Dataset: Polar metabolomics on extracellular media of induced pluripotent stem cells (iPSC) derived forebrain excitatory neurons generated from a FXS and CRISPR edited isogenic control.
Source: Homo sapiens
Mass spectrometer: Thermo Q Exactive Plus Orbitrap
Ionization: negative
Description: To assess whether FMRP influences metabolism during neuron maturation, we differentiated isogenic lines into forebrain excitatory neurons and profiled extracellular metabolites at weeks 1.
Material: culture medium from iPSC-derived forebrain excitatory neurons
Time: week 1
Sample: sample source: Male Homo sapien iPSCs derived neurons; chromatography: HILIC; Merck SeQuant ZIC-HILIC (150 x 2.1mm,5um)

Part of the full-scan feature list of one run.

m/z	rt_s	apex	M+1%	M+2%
149.054	282	9.8e4	-	-
136.998	282	7.3e4	-	-
79.956	282	6.9e4	-	-
217.084	282	6.0e4	-	-
149.071	282	5.5e4	-	-
176.093	282	5.2e4	-	-
201.041	282	4.5e4	-	-
130.050	282	4.5e4	-	-
174.086	282	4.4e4	-	-
281.100	282	4.2e4	-	-
176.057	283	1.3e5	-	-
139.014	283	7.7e4	-	-
181.051	283	7.4e4	-	-
121.003	283	6.4e4	-	-
171.030	283	6.3e4	-	-
206.068	283	5.3e4	-	-
175.025	283	5.1e4	-	-
163.070	283	4.9e4	-	-
153.066	283	4.7e4	-	-
204.052	283	4.7e4	-	-
99.055	283	4.7e4	-	-
136.039	283	4.6e4	-	-
148.014	283	4.2e4	-	-
123.038	283	4.0e4	-	-
112.003	283	3.7e4	-	-
94.003	284	2.4e5	-	-
180.041	284	7.1e4	-	-
144.102	284	6.3e4	-	-
124.014	284	5.8e4	-	-
141.029	284	5.3e4	-	-
310.029	284	4.1e4	-	-
162.041	284	3.9e4	-	-
117.020	286	2.4e5	-	-
182.046	286	1.4e5	-	-
168.041	286	7.5e4	-	-
197.057	286	7.3e4	-	-
72.992	286	7.0e4	-	-
207.088	286	6.7e4	-	-
141.020	286	6.3e4	-	-
71.012	286	6.0e4	-	-
258.100	286	5.8e4	-	-
215.057	286	5.8e4	-	-
192.077	286	5.7e4	-	-
234.099	286	5.5e4	-	-
83.032	286	5.5e4	-	-
215.105	286	5.2e4	-	-
188.046	286	5.1e4	-	-
76.987	286	4.8e4	-	-
175.098	286	4.7e4	-	-
167.045	286	4.1e4	-	-
279.100	286	3.7e4	-	-
214.092	286	3.5e4	-	-
193.072	287	1.3e5	-	-
217.073	287	9.8e4	-	-
88.039	287	7.9e4	-	-
137.054	287	7.4e4	-	-
149.082	287	7.4e4	-	-
123.066	287	6.8e4	-	-
199.081	287	6.7e4	-	-
72.008	287	6.6e4	-	-
178.073	287	6.5e4	-	-
215.068	287	6.4e4	-	-
186.067	287	5.7e4	-	-
186.041	287	5.6e4	-	-
148.070	287	5.1e4	-	-
127.014	287	4.9e4	-	-
207.080	287	4.5e4	-	-
145.059	287	4.3e4	-	-
154.947	287	4.1e4	-	-
192.041	287	4.1e4	-	-
457.098	287	3.5e4	-	-
233.068	287	3.4e4	-	-
353.115	288	4.4e4	-	-
133.065	289	1.4e5	-	-
164.057	289	1.3e5	-	-
190.036	289	1.1e5	-	-
227.093	289	7.0e4	-	-
417.102	289	5.9e4	-	-
268.132	289	3.1e4	-	-
339.145	289	3.1e4	-	-
269.104	290	3.6e4	-	-
224.027	290	3.6e4	-	-
313.130	290	3.2e4	-	-
578.187	290	3.8e4	33	-
164.050	292	1.2e5	-	-
164.057	292	1.1e5	-	-
139.006	292	9.2e4	-	-
219.088	292	8.3e4	-	-
166.017	292	7.6e4	-	-
208.062	292	5.9e4	-	-
217.084	292	5.4e4	-	-
103.998	292	4.9e4	-	-
244.066	292	4.0e4	-	-
221.068	292	3.7e4	-	-
164.061	293	1.9e5	-	-
117.020	293	1.6e5	-	-
306.058	293	1.6e5	-	-
538.194	293	1.6e5	32	6
154.061	293	1.2e5	-	-
328.130	293	8.4e4	-	-
